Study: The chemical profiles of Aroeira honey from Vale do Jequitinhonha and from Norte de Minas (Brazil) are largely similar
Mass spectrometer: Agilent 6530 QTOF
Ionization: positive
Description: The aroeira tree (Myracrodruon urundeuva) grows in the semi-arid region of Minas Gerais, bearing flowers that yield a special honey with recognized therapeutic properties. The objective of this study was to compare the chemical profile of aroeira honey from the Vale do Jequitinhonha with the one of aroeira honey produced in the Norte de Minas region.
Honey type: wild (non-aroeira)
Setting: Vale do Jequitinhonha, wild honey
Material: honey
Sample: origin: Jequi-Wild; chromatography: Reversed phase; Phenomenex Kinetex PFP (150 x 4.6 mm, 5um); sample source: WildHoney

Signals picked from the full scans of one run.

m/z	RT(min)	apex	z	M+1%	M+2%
116.107	10.51	9.0e4	1	9	1
342.193	10.51	5.0e3	-	-	-
239.089	10.59	8.2e3	1	14	-
209.115	10.60	5.6e3	1	22	-
401.157	10.61	6.9e3	1	28	-
254.082	10.64	3.9e4	1	15	3
109.029	10.64	3.3e4	1	10	-
270.077	10.64	7.6e3	1	21	-
125.024	10.64	4.4e3	-	-	-
465.231	10.65	8.6e3	1	26	8
146.060	10.65	8.5e3	1	11	-
355.173	10.67	9.6e3	1	22	6
393.189	10.71	6.1e3	1	30	-
569.314	10.72	7.0e3	1	22	-
342.193	10.73	4.5e3	1	22	-
317.158	10.75	7.5e3	1	19	-
148.076	10.77	1.2e5	1	11	-
130.066	10.77	6.6e4	1	10	-
120.045	10.77	1.8e4	-	-	-
106.066	10.77	1.7e4	-	-	-
283.109	10.77	9.1e3	1	27	-
120.081	10.77	8.9e3	-	-	-
146.061	10.78	7.0e3	-	-	-
223.134	10.85	1.1e4	1	19	-
277.098	10.86	8.3e3	1	18	-
405.174	10.86	7.7e3	1	21	-
243.121	10.88	7.0e3	1	15	-
267.114	10.88	6.9e3	-	-	-
273.104	10.93	4.3e3	-	-	-
509.258	10.94	6.5e3	1	31	-
273.102	10.94	4.1e3	-	-	-
385.147	10.95	3.5e4	1	20	-
613.341	10.95	4.3e3	1	35	-
303.121	11.00	6.0e3	1	22	-
321.132	11.02	5.0e3	1	22	-
247.131	11.05	2.3e4	1	16	-
139.112	11.05	1.0e4	1	14	-
227.119	11.07	4.8e3	1	22	-
487.216	11.08	1.5e4	1	27	6
162.055	11.09	7.6e3	-	-	-
385.148	11.11	4.3e4	1	18	-
345.155	11.11	7.2e3	-	-	-
163.112	11.13	4.8e3	-	-	-
185.116	11.15	1.3e4	1	11	-
254.082	11.15	7.0e3	1	23	-
273.169	11.16	1.1e4	1	16	-
449.200	11.17	7.2e3	1	18	-
553.284	11.19	4.9e3	1	27	-
387.163	11.21	1.6e4	1	23	-
247.131	11.27	1.3e4	1	16	-
139.112	11.27	9.4e3	1	14	-
146.061	11.27	5.3e3	1	17	-
109.102	11.28	5.5e3	1	15	-
107.074	11.32	7.9e3	-	-	-
355.173	11.34	1.7e4	1	23	-
387.163	11.40	1.2e4	1	26	10
371.168	11.41	5.7e3	1	25	-
349.100	11.41	4.6e3	-	-	-
121.064	11.43	5.7e3	-	-	-
193.120	11.43	4.5e3	-	-	-
493.227	11.44	4.9e3	1	29	-
265.098	11.45	7.3e4	1	20	-
254.114	11.45	4.6e3	-	-	-
218.212	11.48	6.4e3	1	20	-
118.065	11.49	1.5e4	1	10	-
146.060	11.49	7.6e3	1	17	-
281.175	11.50	1.4e4	1	23	-
413.267	11.57	9.0e3	1	31	-
209.049	11.58	1.1e4	1	14	-
225.021	11.58	5.7e3	-	-	-
193.072	11.58	4.2e3	-	-	-
415.165	11.59	5.2e4	1	18	7
399.187	11.59	2.8e4	1	31	25
211.092	11.59	2.2e4	-	-	-
233.076	11.59	2.1e4	1	11	-
139.007	11.59	1.1e4	1	8	-
437.146	11.59	9.5e3	1	17	-
243.032	11.59	7.6e3	-	-	-
625.248	11.59	5.4e3	1	29	-
421.171	11.59	5.0e3	-	-	-
255.059	11.59	4.9e3	-	-	-
603.270	11.59	4.4e3	1	33	-
431.137	11.59	4.3e3	-	-	-
227.060	11.59	4.5e4	1	13	-
125.096	11.59	1.6e4	1	11	-
267.118	11.65	4.5e3	-	-	-
275.119	11.67	6.4e3	1	19	-
109.102	11.68	6.0e3	-	-	-
211.066	11.69	7.8e3	-	-	-
130.123	11.70	1.7e4	1	9	-
393.117	11.78	4.8e3	1	23	-
291.196	11.82	4.1e3	1	25	-
369.152	11.83	1.1e4	1	22	-
267.121	11.84	1.8e4	1	16	-
333.156	11.85	4.2e3	-	-	-
345.153	11.88	1.4e4	1	17	-
107.074	11.93	8.9e3	-	-	-
265.144	11.96	1.6e4	1	18	-
375.199	11.97	8.4e3	-	-	-
347.084	11.97	8.3e3	1	22	-
209.082	11.97	5.8e3	1	12	-
367.066	11.97	4.6e3	-	-	-
347.120	12.01	8.9e3	-	-	-
333.105	12.02	8.0e4	1	21	7
122.097	12.02	3.2e4	-	-	-
351.096	12.02	5.7e3	1	30	-
203.053	12.05	9.6e3	-	-	-
279.160	12.07	9.3e3	-	-	-
211.094	12.07	7.1e3	-	-	-
141.958	12.08	1.6e4	1	10	18
185.116	12.08	4.9e3	-	-	-
308.089	12.09	3.2e4	1	20	-
267.063	12.11	2.1e4	1	18	-
125.986	12.12	1.7e4	-	-	-
110.009	12.12	1.1e4	-	-	-
128.951	12.14	8.5e3	-	-	-
172.977	12.15	8.3e3	-	-	-
